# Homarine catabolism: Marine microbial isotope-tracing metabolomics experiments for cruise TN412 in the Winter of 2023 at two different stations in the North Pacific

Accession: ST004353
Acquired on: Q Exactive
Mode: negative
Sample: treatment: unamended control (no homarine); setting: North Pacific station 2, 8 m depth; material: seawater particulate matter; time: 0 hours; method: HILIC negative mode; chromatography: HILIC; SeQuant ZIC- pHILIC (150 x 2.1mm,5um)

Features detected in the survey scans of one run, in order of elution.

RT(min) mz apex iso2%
6.99 212.132 4.4e4 -
7.01 61.017 3.3e5 -
7.01 214.080 1.4e5 -
7.05 141.001 8.9e4 -
7.13 61.017 4.0e5 -
7.13 293.176 4.0e4 -
7.15 579.811 5.0e4 -
7.16 104.024 9.8e4 -
7.16 250.037 5.4e4 -
7.16 96.044 4.2e4 -
7.16 165.041 4.1e4 -
7.18 61.002 1.8e5 -
7.18 214.081 1.3e5 -
7.18 76.003 4.3e4 -
7.18 632.794 4.1e4 -
7.19 194.906 5.3e4 -
7.21 135.030 1.2e5 -
7.22 133.051 4.6e5 -
7.22 146.071 2.3e5 -
7.22 161.083 1.5e5 -
7.22 119.024 1.1e5 -
7.22 213.089 8.3e4 -
7.22 183.067 8.2e4 -
7.22 147.030 4.6e4 -
7.22 164.065 4.5e4 -
7.24 121.051 4.6e5 -
7.24 84.019 8.8e4 -
7.24 95.060 6.6e4 -
7.24 87.008 4.7e4 -
7.24 417.861 4.3e4 -
7.25 85.028 1.3e5 -
7.25 173.046 1.1e5 -
7.25 94.029 9.0e4 -
7.27 81.045 4.0e5 -
7.27 110.035 2.8e5 -
7.27 84.027 6.5e4 -
7.27 85.040 4.7e4 -
7.28 123.019 6.9e4 -
7.34 175.062 3.2e5 -
7.34 90.009 2.6e5 -
7.34 135.067 2.4e5 -
7.34 202.073 2.0e5 -
7.34 160.062 2.0e5 -
7.34 200.094 1.7e5 -
7.34 94.040 1.3e5 -
7.34 179.057 1.3e5 -
7.34 109.051 1.1e5 -
7.34 151.062 1.0e5 -
7.34 201.078 9.5e4 -
7.34 174.067 9.4e4 -
7.34 164.082 8.8e4 -
7.34 94.003 8.4e4 -
7.34 127.050 8.4e4 -
7.34 112.039 8.2e4 -
7.34 200.057 7.5e4 -
7.34 151.050 5.8e4 -
7.34 193.073 5.7e4 -
7.34 178.062 5.6e4 -
7.34 201.089 5.6e4 -
7.34 117.045 5.5e4 -
7.34 192.088 5.4e4 -
7.34 255.100 5.4e4 -
7.34 218.105 5.4e4 -
7.34 155.035 5.2e4 -
7.34 205.073 5.1e4 -
7.34 241.084 5.0e4 -
7.34 114.935 5.0e4 -
7.34 242.105 4.8e4 -
7.34 119.035 4.4e4 -
7.34 176.093 4.2e4 -
7.34 164.057 4.1e4 -
7.34 223.073 4.1e4 -
7.36 171.067 4.4e5 -
7.36 118.040 4.3e5 -
7.36 147.067 3.4e5 -
7.36 157.051 3.2e5 -
7.36 108.056 2.1e5 -
7.36 149.046 1.9e5 -
7.36 198.078 1.6e5 -
7.36 173.083 1.6e5 -
7.36 184.062 1.2e5 -
7.36 225.089 1.1e5 -
7.36 156.056 7.8e4 -
7.36 164.065 4.1e4 -
7.36 143.035 4.0e4 -
7.38 186.078 2.8e5 -
7.38 216.089 1.2e5 -
7.38 152.046 9.6e4 -
7.38 185.083 9.2e4 -
7.38 158.046 9.0e4 -
7.38 117.020 8.3e4 -
7.38 123.067 7.2e4 -
7.38 211.074 6.5e4 -
7.38 141.066 4.2e4 -
7.38 176.057 4.2e4 -
7.39 110.024 5.7e4 -
7.41 665.780 4.5e4 -
7.42 61.002 2.1e5 -
7.45 80.916 5.0e4 -
7.48 191.057 6.5e4 -
7.48 159.030 5.1e4 -
7.48 177.041 4.9e4 -
7.48 199.062 4.1e4 -
7.50 162.078 1.3e5 -
7.50 160.051 1.2e5 -
7.50 174.078 9.5e4 -
7.50 152.001 8.0e4 -
7.50 204.089 7.2e4 -
7.50 188.057 6.8e4 -
7.51 150.066 4.7e5 -
7.51 159.067 4.5e5 -
7.51 123.055 4.3e5 -
7.51 138.066 2.7e5 -
7.51 144.056 2.6e5 -
7.51 162.067 2.5e5 -
7.51 177.078 2.4e5 -
7.51 172.062 2.2e5 -
7.51 134.071 2.0e5 -
7.51 116.024 1.9e5 -
7.51 61.017 1.9e5 -
7.51 190.073 1.6e5 -
7.51 187.062 1.5e5 -
7.51 161.046 1.5e5 -
7.51 133.040 1.5e5 -
7.51 135.055 1.3e5 -
7.51 191.093 1.1e5 -
7.51 210.078 1.1e5 -
7.51 137.035 1.1e5 -
7.51 142.040 1.0e5 -
7.51 133.059 1.0e5 -
7.51 176.082 9.2e4 -
7.51 188.093 8.9e4 -
7.51 228.089 7.6e4 -
7.51 137.046 7.1e4 -
7.51 150.030 7.0e4 -
7.51 196.062 6.9e4 -
7.51 135.970 6.7e4 -
7.51 377.983 6.2e4 -
7.51 243.100 5.6e4 -
7.51 237.089 5.1e4 -
7.51 218.105 4.7e4 -
7.51 226.913 4.4e4 -
7.51 187.098 4.2e4 -
7.51 417.977 4.1e4 -
7.51 101.023 4.1e4 -
7.53 213.074 1.5e5 -
7.53 250.037 4.3e4 -
7.54 115.029 7.6e4 -
7.54 61.036 6.7e4 -
7.54 242.105 5.2e4 -
7.54 143.035 5.1e4 -
7.54 121.059 5.1e4 -
7.54 229.084 5.0e4 -
7.57 65.997 3.3e5 -
7.57 99.019 1.8e5 -
7.57 74.024 1.7e5 -
7.57 114.019 1.1e5 -
7.57 94.040 8.5e4 -
7.57 139.050 7.5e4 -
7.57 272.019 5.2e4 -
7.57 73.016 5.0e4 -
7.57 85.040 4.8e4 -
7.57 125.071 4.6e4 -
7.59 61.005 4.9e4 -
7.60 130.086 1.5e5 -
7.60 146.054 7.1e4 -
7.60 93.045 6.4e4 -
7.60 239.105 5.5e4 -
7.60 149.082 5.4e4 -
7.60 72.008 4.3e4 -
7.60 115.050 4.2e4 -
7.62 163.062 4.5e5 -
7.62 121.040 1.7e5 -
7.62 119.060 1.4e5 -
7.62 107.037 1.0e5 -
7.62 146.035 1.0e5 -
7.62 164.046 7.1e4 -
7.62 76.003 6.4e4 -
7.62 169.051 6.3e4 -
7.64 110.035 3.7e5 -
7.64 122.035 3.6e5 -
7.64 111.055 3.5e5 -
7.64 124.051 3.3e5 -
7.64 95.024 2.6e5 -
7.64 107.024 2.4e5 -
7.64 93.008 2.3e5 -
7.64 108.019 2.0e5 -
7.64 67.029 1.9e5 -
7.64 97.040 1.8e5 -
7.64 69.008 1.7e5 -
7.64 189.078 1.7e5 -
7.64 214.081 1.5e5 -
7.64 89.013 1.4e5 -
7.64 98.035 9.2e4 -
7.64 140.046 7.4e4 -
7.64 113.035 7.3e4 -
7.64 119.048 5.5e4 -
7.65 66.009 4.4e5 -
7.65 76.987 2.4e5 -
7.65 125.035 1.2e5 -
7.65 79.029 7.6e4 -
7.65 120.019 7.1e4 -
7.65 199.073 6.3e4 -
7.65 78.966 5.6e4 -
7.65 96.959 4.2e4 -
7.67 155.082 7.1e4 -
7.67 187.073 4.1e4 -
7.68 215.009 5.7e4 -
7.71 61.017 4.7e5 -
7.71 89.023 2.1e5 -
7.71 579.811 4.4e4 -
7.71 72.992 4.2e4 -
7.73 80.964 3.7e5 -
7.74 61.017 1.7e5 -
7.74 718.762 4.9e4 -
7.77 559.815 4.7e4 -
7.79 347.886 1.9e5 -
7.79 61.004 5.4e4 -
7.79 137.940 4.2e4 -
7.80 180.052 8.0e4 -
7.82 101.980 4.7e4 -
7.84 80.964 3.6e5 -
7.85 66.009 2.8e5 -
7.85 179.057 5.3e4 -
7.85 190.073 5.3e4 -
7.85 135.030 5.2e4 -
7.85 201.078 5.1e4 -
7.87 214.081 1.7e5 -
7.87 169.098 1.6e5 -
7.87 216.089 5.2e4 -
7.90 61.017 2.1e5 -
7.90 211.912 7.3e4 -
7.94 76.969 4.2e5 -
7.94 61.001 2.2e5 -
7.94 284.268 5.2e4 -
7.94 154.087 4.2e4 -
7.97 61.027 6.7e4 -
7.97 122.071 5.5e4 -
7.97 230.105 5.1e4 -
7.97 142.040 5.0e4 -
7.97 156.056 4.9e4 -
7.97 411.983 4.4e4 -
7.97 95.060 4.4e4 -
8.00 61.017 3.9e5 -
8.00 130.086 1.1e5 -
8.00 141.001 9.8e4 -
8.00 164.082 5.2e4 -
8.00 210.078 4.9e4 -
8.00 212.236 4.5e4 -
8.00 148.062 4.0e4 -
8.02 76.969 4.3e5 -
8.02 159.077 4.1e4 -
8.07 178.071 3.2e5 -
8.07 116.071 2.7e5 -
8.07 61.037 4.2e4 -
8.08 80.964 3.3e5 -
8.08 337.906 5.4e4 -
8.10 76.969 3.9e5 -
8.13 212.017 5.4e4 -
8.13 96.984 4.0e4 -
8.16 87.044 2.3e5 -
8.18 150.016 1.5e5 -
8.18 61.004 5.5e4 -
8.19 190.009 7.3e4 -
8.21 255.982 5.0e4 -
8.21 361.946 4.2e4 -
8.21 467.911 4.1e4 -
8.22 79.956 1.2e5 -
8.22 61.004 5.4e4 -
8.22 209.969 5.3e4 -
8.27 146.965 1.0e5 -
8.28 146.972 5.5e4 -
8.28 211.912 5.2e4 -
8.30 61.017 4.3e5 -
8.30 162.041 1.6e5 -
8.30 72.008 5.4e4 -
8.30 212.236 4.3e4 -
8.32 133.051 3.2e5 -
8.32 123.055 2.5e5 -
8.32 61.027 7.3e4 -
8.32 77.968 4.2e4 -
8.33 76.969 4.3e5 -
8.35 139.016 2.7e5 -
8.38 162.067 4.7e5 -
8.38 186.078 4.6e5 -
8.38 202.073 4.4e5 -
8.38 95.024 4.3e5 -
8.38 124.051 4.3e5 -
8.38 172.062 4.1e5 -
8.38 160.062 4.0e5 -
8.38 149.046 3.8e5 -
8.38 144.056 3.7e5 -
8.38 119.024 3.6e5 -
8.38 146.071 3.6e5 -
8.38 138.066 3.5e5 -
8.38 177.078 3.5e5 -
8.38 108.056 3.4e5 -
8.38 225.089 3.3e5 -
8.38 198.078 3.1e5 -
8.38 187.062 3.0e5 -
8.38 134.071 3.0e5 -
8.38 133.040 3.0e5 -
8.38 97.040 2.9e5 -
8.38 160.051 2.7e5 -
8.38 84.019 2.7e5 -
8.38 184.062 2.7e5 -
8.38 65.997 2.6e5 -
8.38 93.008 2.6e5 -
8.38 111.055 2.6e5 -
8.38 161.046 2.6e5 -
8.38 201.078 2.5e5 -
8.38 158.046 2.5e5 -
8.38 190.073 2.4e5 -
8.38 180.957 2.4e5 -
8.38 216.089 2.4e5 -
8.38 440.861 2.3e5 -
8.38 146.035 2.2e5 -
8.38 178.062 2.2e5 -
8.38 185.083 2.1e5 -
8.38 161.083 2.1e5 -
8.38 96.056 2.1e5 -
8.38 135.055 2.0e5 -
8.38 174.078 2.0e5 -
8.38 191.093 2.0e5 -
8.38 156.942 2.0e5 -
8.38 94.040 1.8e5 -
8.38 117.020 1.8e5 -
8.38 173.046 1.8e5 -
8.38 162.078 1.8e5 -
8.38 152.046 1.7e5 -
8.38 183.067 1.7e5 -
8.38 104.024 1.7e5 -
8.38 268.925 1.6e5 -
8.38 151.062 1.6e5 -
8.38 125.035 1.6e5 -
8.38 145.983 1.6e5 -
8.38 164.082 1.6e5 -
8.38 111.019 1.6e5 -
8.38 204.089 1.6e5 -
8.38 203.093 1.5e5 -
8.38 165.077 1.5e5 -
8.38 210.078 1.5e5 -
8.38 174.067 1.5e5 -
8.38 158.072 1.5e5 -
8.38 135.030 1.5e5 -
8.38 120.019 1.4e5 -
8.38 228.089 1.4e5 -
8.38 164.046 1.3e5 -
8.38 239.105 1.3e5 -
8.38 612.797 1.3e5 -
8.38 188.093 1.3e5 -
8.38 140.046 1.3e5 -
8.38 96.008 1.3e5 -
8.38 199.074 1.3e5 -
8.38 188.057 1.3e5 -
8.38 150.030 1.3e5 -
8.38 94.029 1.2e5 -
8.38 137.046 1.2e5 -
8.38 156.056 1.2e5 -
8.38 94.004 1.2e5 -
8.38 96.987 1.2e5 -
8.38 230.105 1.2e5 -
8.38 211.074 1.1e5 -
8.38 184.967 1.1e5 -
8.38 176.082 1.1e5 -
8.38 108.032 1.1e5 -
8.38 196.062 1.1e5 -
8.38 237.089 1.1e5 -
8.38 243.100 1.1e5 -
8.38 241.085 1.0e5 -
8.38 98.035 1.0e5 -
8.38 191.057 1.0e5 -
8.38 227.105 9.7e4 -
8.38 143.035 9.6e4 -
8.38 112.039 9.5e4 -
8.38 113.035 9.5e4 -
8.38 112.051 9.4e4 -
8.38 119.035 9.3e4 -
8.38 169.051 9.1e4 -
8.38 142.040 8.2e4 -
8.38 95.060 8.0e4 -
8.38 215.094 7.7e4 -
8.38 187.073 7.6e4 -
8.38 137.071 7.2e4 -
8.38 546.825 6.7e4 -
8.38 176.046 6.6e4 -
8.38 93.045 6.6e4 -
8.38 377.983 6.2e4 -
8.38 199.062 6.2e4 -
8.38 79.029 5.8e4 -
8.38 155.036 5.7e4 -
8.38 212.132 4.5e4 -
8.38 85.040 4.0e4 -
8.39 358.902 4.7e4 -
8.41 252.938 4.5e4 -
8.42 106.980 6.3e4 -
8.44 61.027 6.7e4 -
8.45 61.017 2.1e5 -
8.47 267.074 1.5e5 -
8.47 170.996 9.3e4 -
